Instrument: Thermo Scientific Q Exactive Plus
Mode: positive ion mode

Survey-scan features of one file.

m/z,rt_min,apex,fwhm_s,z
501.0550,10.40,1.7e6,4,2
518.5829,10.40,1.5e6,4,-
502.2691,10.40,1.2e6,4,2
678.7541,10.40,8.2e5,4,3
491.0502,10.40,7.7e5,5,1
486.5429,10.40,7.7e5,4,2
626.3525,10.40,7.4e5,3,1
673.0786,10.40,7.1e5,4,3
518.8336,10.40,6.2e5,3,-
667.4032,10.40,5.9e5,4,3
482.5372,10.40,5.7e5,5,-
514.3268,10.40,5.7e5,3,-
510.0695,10.40,4.8e5,5,-
507.6411,10.42,1.2e6,6,3
649.7225,10.42,6.1e5,6,3
608.2904,10.42,5.3e5,5,-
475.7712,10.43,1.0e6,6,-
467.2580,10.43,4.5e5,6,-
491.8002,10.43,4.0e5,6,-
510.5699,10.44,2.5e6,6,-
510.3191,10.44,2.1e6,6,2
526.6564,10.44,1.4e6,4,3
679.3825,10.44,1.3e6,4,1
520.9811,10.44,1.2e6,4,-
501.8062,10.44,9.8e5,5,2
506.3134,10.44,9.2e5,3,-
674.4141,10.44,9.1e5,6,3
515.3057,10.44,9.1e5,10,3
497.8005,10.44,8.5e5,5,-
506.0627,10.44,7.4e5,6,2
493.5434,10.44,7.1e5,4,-
502.0567,10.44,7.1e5,5,-
497.5491,10.44,6.9e5,5,2
420.2588,10.44,5.1e5,4,-
521.6496,10.44,5.0e5,3,-
663.0631,10.44,4.7e5,5,3
511.0713,10.44,4.7e5,6,-
668.7387,10.44,4.2e5,6,3
789.4809,10.44,4.0e5,5,2
657.3878,10.44,3.9e5,5,3
516.0674,10.46,2.5e6,3,2
524.8314,10.46,2.5e6,4,-
511.8107,10.46,2.4e6,3,2
520.5748,10.46,2.3e6,3,-
516.3181,10.46,2.3e6,4,1
520.3239,10.46,2.2e6,4,2
512.0616,10.46,2.1e6,4,2
524.5806,10.46,2.0e6,4,2
529.5893,10.46,1.5e6,4,-
699.1049,10.46,1.3e6,4,3
504.2722,10.46,1.2e6,9,2
464.2826,10.46,9.0e5,4,1
561.3348,10.46,7.0e5,4,2
693.4290,10.46,6.4e5,4,3
482.2934,10.46,6.1e5,3,-
521.0761,10.46,5.9e5,3,-
525.3333,10.46,5.9e5,3,-
516.8199,10.46,5.8e5,3,-
687.7539,10.46,5.7e5,4,3
682.0784,10.46,5.6e5,3,3
502.8070,10.46,5.1e5,6,2
498.2874,10.47,3.5e6,4,1
480.2774,10.47,1.1e6,4,1
503.0580,10.47,5.5e5,5,-
462.2667,10.47,5.2e5,4,-
664.3979,10.47,5.0e5,6,3
532.7953,10.48,2.4e6,5,2
521.3260,10.48,2.1e6,5,2
522.3153,10.48,1.2e6,6,3
524.2820,10.48,1.1e6,5,2
689.0893,10.48,8.2e5,6,3
522.0779,10.48,7.1e5,5,-
516.6410,10.48,4.0e5,5,3
521.5764,10.50,2.4e6,6,-
527.3248,10.50,2.4e6,3,-
535.8380,10.50,2.3e6,4,-
535.5871,10.50,2.1e6,3,2
523.0679,10.50,2.0e6,4,2
531.5814,10.50,2.0e6,4,-
522.8170,10.50,2.0e6,4,2
531.3309,10.50,1.9e6,3,2
527.0739,10.50,1.8e6,4,2
540.5958,10.50,1.5e6,3,-
713.7802,10.50,1.1e6,4,3
517.0692,10.50,9.6e5,6,2
508.5559,10.50,9.2e5,4,2
508.8067,10.50,7.7e5,4,1
512.8127,10.50,7.6e5,6,2
513.0634,10.50,6.9e5,5,-
504.3000,10.50,6.8e5,5,2
504.5502,10.50,6.5e5,6,-
532.0831,10.50,5.8e5,4,-
527.8262,10.50,5.0e5,4,-
536.3399,10.50,4.9e5,4,-
696.7540,10.50,4.0e5,3,3
708.1050,10.50,4.0e5,3,3
547.0071,10.51,3.2e6,4,3
541.3314,10.51,1.4e6,4,3
535.6563,10.51,1.0e6,4,3
529.9807,10.51,7.9e5,4,3
497.7842,10.52,9.9e5,6,-
489.2710,10.52,4.9e5,6,2
679.0733,10.52,4.1e5,6,3
532.5829,10.54,2.9e6,5,-
546.8444,10.54,2.2e6,4,-
532.8336,10.54,1.6e6,5,-
526.2852,10.54,1.2e6,8,2
528.0757,10.54,9.9e5,6,2
528.3265,10.54,9.4e5,5,-
519.5628,10.54,9.3e5,5,2
523.8193,10.54,9.1e5,6,2
728.4555,10.54,8.5e5,4,3
524.0700,10.54,8.5e5,5,-
519.8136,10.54,8.0e5,4,-
533.0846,10.54,7.7e5,5,-
515.5569,10.54,6.9e5,5,-
583.3478,10.54,6.4e5,4,2
703.7647,10.54,6.0e5,6,3
513.8133,10.54,6.0e5,6,2
514.0646,10.54,5.9e5,6,-
652.3167,10.54,4.9e5,4,-
515.8074,10.54,4.5e5,5,-
517.7720,10.54,4.0e5,6,2
628.3684,10.55,2.9e6,4,1
542.5878,10.55,2.1e6,4,-
538.3312,10.55,2.1e6,4,-
546.5937,10.55,2.1e6,4,2
538.0805,10.55,1.9e6,4,2
542.3368,10.55,1.9e6,4,2
533.8234,10.55,1.7e6,4,-
534.0745,10.55,1.7e6,4,-
551.6023,10.55,1.6e6,4,-
466.3159,10.55,1.5e6,4,1
536.9918,10.55,1.1e6,6,3
645.3950,10.55,9.8e5,4,1
543.0893,10.55,6.4e5,4,-
538.8329,10.55,6.4e5,4,-
534.5765,10.55,4.7e5,4,-
650.3502,10.55,4.1e5,3,-
561.6830,10.56,3.5e6,3,3
554.8087,10.56,2.0e6,5,2
556.0075,10.56,1.3e6,5,-
546.2949,10.56,1.1e6,5,2
550.3327,10.56,1.1e6,4,3
544.6564,10.56,9.4e5,3,3
524.8199,10.56,6.7e5,6,2
525.0709,10.56,5.6e5,6,2
556.6763,10.56,4.6e5,5,-
543.5894,10.58,2.2e6,6,-
544.0911,10.58,6.3e5,6,-
273.0755,10.58,4.5e5,5,-
543.3386,10.59,2.5e6,6,2
553.5944,10.59,2.2e6,3,-
557.8514,10.59,2.1e6,4,-
549.3377,10.59,2.1e6,3,-
549.0870,10.59,2.0e6,3,2
557.6004,10.59,2.0e6,3,2
553.3434,10.59,1.8e6,4,2
545.0810,10.59,1.8e6,4,2
544.8302,10.59,1.7e6,3,2
562.6093,10.59,1.6e6,3,-
530.8199,10.59,9.5e5,4,2
539.3331,10.59,9.2e5,5,-
535.0765,10.59,8.7e5,5,-
530.5692,10.59,8.3e5,5,2
526.3123,10.59,8.0e5,5,2
526.5631,10.59,7.8e5,5,-
534.8260,10.59,7.4e5,6,2
558.3533,10.59,6.9e5,3,-
554.0963,10.59,6.6e5,3,-
549.8392,10.59,6.5e5,3,-
743.1310,10.59,6.3e5,3,3
562.8597,10.59,6.1e5,3,-
718.4400,10.59,4.6e5,6,3
551.6671,10.60,1.1e6,5,3
510.7824,10.60,8.5e5,6,2
502.2691,10.60,4.9e5,6,2
576.3583,10.62,3.4e6,9,3
548.2982,10.62,1.2e6,7,2
570.6829,10.62,1.1e6,4,3
565.0073,10.62,1.0e6,4,-
519.7972,10.62,9.7e5,6,-
535.8262,10.62,7.1e5,6,2
536.0776,10.62,6.8e5,6,-
559.3322,10.62,6.2e5,10,3
605.3605,10.62,5.8e5,4,2
539.7850,10.62,4.5e5,7,2
565.6761,10.62,4.3e5,4,-
554.5963,10.63,2.6e6,5,-
554.3455,10.63,2.4e6,6,2
564.6011,10.63,2.2e6,3,-
568.8578,10.63,2.2e6,4,-
560.3448,10.63,2.1e6,4,-
564.3502,10.63,2.0e6,4,2
568.6069,10.63,1.8e6,4,2
556.0878,10.63,1.7e6,4,-
555.8368,10.63,1.7e6,4,2
573.6157,10.63,1.7e6,4,-
560.0937,10.63,1.6e6,4,2
550.3395,10.63,9.9e5,3,-
541.5754,10.63,9.2e5,5,2
550.0887,10.63,8.8e5,6,2
537.5698,10.63,8.6e5,4,-
555.0978,10.63,8.4e5,4,-
541.8266,10.63,8.1e5,4,-
545.8323,10.63,7.9e5,6,2
546.0828,10.63,7.6e5,6,-
569.3597,10.63,6.7e5,4,-
565.1027,10.63,6.6e5,4,-
560.8460,10.63,6.3e5,3,-
757.8064,10.63,6.1e5,4,3
556.5900,10.63,5.7e5,4,-
464.2848,10.63,4.9e5,4,-
537.8201,10.63,4.3e5,5,2
576.8215,10.64,1.9e6,4,2
568.3079,10.64,9.7e5,4,2
195.1378,10.66,6.6e5,12,-
230.1750,10.66,4.6e5,10,-
696.3426,10.66,4.4e5,5,-
591.0331,10.67,3.0e6,4,3
579.8639,10.67,2.3e6,4,-
565.6025,10.67,2.2e6,6,-
565.3523,10.67,2.0e6,5,2
571.3509,10.67,2.0e6,4,-
575.6073,10.67,1.9e6,4,-
579.6131,10.67,1.8e6,4,2
575.3572,10.67,1.6e6,4,2
571.1000,10.67,1.6e6,4,2
584.6218,10.67,1.5e6,4,-
567.0940,10.67,1.5e6,4,2
566.8428,10.67,1.4e6,4,2
566.3411,10.67,1.2e6,6,3
585.3579,10.67,1.2e6,4,3
561.0953,10.67,1.1e6,6,2
561.3471,10.67,1.0e6,6,2
579.6822,10.67,1.0e6,4,3
556.8388,10.67,9.4e5,6,2
552.5818,10.67,8.9e5,5,2
557.0893,10.67,8.9e5,5,-
552.8326,10.67,8.7e5,5,-
574.0068,10.67,7.8e5,3,3
547.0838,10.67,7.2e5,6,-
566.1042,10.67,7.1e5,6,-
548.5762,10.67,6.9e5,5,1
580.3679,10.67,6.4e5,4,-
576.1089,10.67,4.9e5,5,-
441.3720,10.67,4.6e5,2,-
163.0388,10.68,1.9e6,6,1
570.3115,10.68,1.1e6,7,2
548.3258,10.68,5.8e5,6,2
571.8524,10.68,5.7e5,4,-
772.4814,10.68,4.6e5,4,3
524.2818,10.68,4.5e5,6,-
195.0650,10.68,4.1e5,6,-
541.3083,10.70,2.2e6,5,2
557.8399,10.70,8.1e5,6,2
558.0904,10.70,7.2e5,6,-
627.3734,10.70,5.5e5,4,2
1149.5310,10.70,4.1e5,4,-
594.8764,10.71,3.6e6,4,2
576.6091,10.71,2.1e6,6,-
590.8708,10.71,1.8e6,4,-
586.6141,10.71,1.6e6,4,-
598.8343,10.71,1.6e6,4,2
590.6199,10.71,1.6e6,4,2
578.1008,10.71,1.5e6,4,-
576.8598,10.71,1.5e6,6,-
595.6287,10.71,1.3e6,4,-
586.3627,10.71,1.3e6,5,2
582.1068,10.71,1.3e6,4,2
577.8495,10.71,1.2e6,4,2
572.3529,10.71,9.7e5,6,-
590.3206,10.71,8.4e5,4,2
563.8403,10.71,7.0e5,5,-
563.5891,10.71,6.9e5,5,2
568.0962,10.71,6.8e5,5,-
567.8456,10.71,6.8e5,6,2
559.5832,10.71,6.8e5,5,-
577.1109,10.71,6.0e5,6,-
578.6029,10.71,5.0e5,4,-
587.1156,10.71,4.7e5,4,-
582.8589,10.71,4.2e5,4,-
559.8336,10.71,4.1e5,5,2
605.7089,10.72,2.5e6,4,3
582.3575,10.72,1.5e6,4,-
581.0178,10.72,9.4e5,6,3
572.1020,10.72,8.7e5,6,2
594.6926,10.72,6.9e5,4,-
588.6825,10.72,5.4e5,4,3
600.0334,10.74,9.7e5,4,3
397.2119,10.74,4.9e5,4,-
605.8826,10.75,3.3e6,4,2
587.6155,10.75,1.9e6,6,2
587.3648,10.75,1.7e6,6,2
593.3638,10.75,1.6e6,4,1
601.8771,10.75,1.5e6,4,-
589.1070,10.75,1.4e6,3,2
601.6260,10.75,1.4e6,4,2
606.6349,10.75,1.3e6,4,-
593.1128,10.75,1.3e6,4,2
597.6204,10.75,1.3e6,4,2
597.3693,10.75,1.1e6,4,2
588.8558,10.75,9.6e5,4,2
583.1084,10.75,7.2e5,6,2
569.0971,10.75,6.6e5,6,-
578.8519,10.75,6.2e5,6,2
570.3384,10.75,5.9e5,5,2
471.4872,10.75,5.5e5,3,-
593.8649,10.75,5.3e5,4,-
602.3786,10.75,4.7e5,3,-
474.8926,10.75,4.7e5,4,-
474.6919,10.75,4.0e5,5,-
592.3242,10.76,9.5e5,8,2
563.8227,10.76,8.7e5,5,-
583.3592,10.76,8.3e5,5,-
574.8461,10.76,7.6e5,5,2
554.8084,10.76,7.1e5,6,2
579.1024,10.76,6.9e5,5,-
574.5953,10.76,6.4e5,5,2
570.5893,10.76,6.3e5,4,-
606.8856,10.76,5.6e5,4,-
488.5137,10.76,5.5e5,3,-
649.3862,10.76,4.8e5,3,2
488.3132,10.76,4.7e5,3,-
488.7142,10.76,4.0e5,3,-
629.3604,10.78,3.7e6,4,2
620.3839,10.78,2.3e6,4,3
620.8472,10.78,1.4e6,4,2
595.6931,10.78,8.2e5,6,3
614.7085,10.78,8.0e5,4,3
609.0328,10.78,6.6e5,3,-
612.3329,10.78,6.1e5,5,2
579.8527,10.78,5.9e5,6,2
603.3579,10.78,4.1e5,10,3
508.3106,10.78,4.0e5,4,-
617.1399,10.79,2.8e6,4,-
616.8893,10.79,2.6e6,4,2
497.3188,10.79,1.2e6,4,-
604.3704,10.79,1.1e6,4,2
612.6326,10.79,9.8e5,4,2
497.1182,10.79,9.6e5,4,-
608.6268,10.79,9.6e5,4,2
617.6415,10.79,9.4e5,4,-
600.1135,10.79,8.4e5,4,2
497.5192,10.79,8.4e5,4,-
604.1192,10.79,8.2e5,4,2
599.8621,10.79,8.0e5,4,-
580.1035,10.79,5.9e5,6,2
589.8585,10.79,5.7e5,6,2
581.5956,10.79,5.6e5,4,-
493.9136,10.79,5.1e5,3,-
585.8530,10.79,5.0e5,3,-
483.6976,10.79,5.0e5,4,-
480.2923,10.79,4.9e5,4,-
497.7198,10.79,4.6e5,4,-
483.4969,10.79,4.3e5,4,-
493.7127,10.79,4.3e5,3,-
490.5082,10.79,4.1e5,5,-
598.3712,10.80,1.6e6,6,2
598.6218,10.80,1.6e6,6,-
612.8835,10.80,1.0e6,4,2
608.3757,10.80,7.4e5,4,2
594.1146,10.80,6.3e5,6,2
590.1089,10.80,5.8e5,6,-
599.1234,10.80,5.6e5,5,-
585.6016,10.80,5.4e5,5,2
480.0916,10.80,4.1e5,4,-
591.1100,10.82,5.9e5,6,-
628.1465,10.83,2.4e6,4,2
627.8955,10.83,1.9e6,4,2
609.6284,10.83,1.8e6,5,-
635.0592,10.83,1.8e6,4,3
506.1240,10.83,1.6e6,4,-
609.3779,10.83,1.4e6,5,2
505.9232,10.83,1.3e6,4,-
506.3246,10.83,1.3e6,4,-
623.8902,10.83,1.0e6,4,-
615.3769,10.83,9.5e5,5,-
619.6334,10.83,8.7e5,4,-
614.3373,10.83,8.2e5,7,2
623.6393,10.83,8.2e5,3,2
611.1200,10.83,7.9e5,4,2
619.3837,10.83,7.4e5,3,2
610.3668,10.83,7.3e5,5,3
492.5028,10.83,6.9e5,3,-
629.3843,10.83,6.6e5,3,3
615.1260,10.83,6.4e5,4,2
502.7185,10.83,6.3e5,4,-
506.5250,10.83,6.1e5,4,-
610.8687,10.83,5.8e5,4,2
610.1302,10.83,5.7e5,5,-
596.8590,10.83,5.6e5,4,-
480.8032,10.83,5.5e5,5,2
590.8591,10.83,5.4e5,6,2
492.7035,10.83,5.3e5,4,-
492.3010,10.83,5.3e5,3,-
481.0540,10.83,5.3e5,4,-
605.1212,10.83,5.2e5,6,2
623.7084,10.83,5.0e5,4,3
596.6081,10.83,4.8e5,5,2
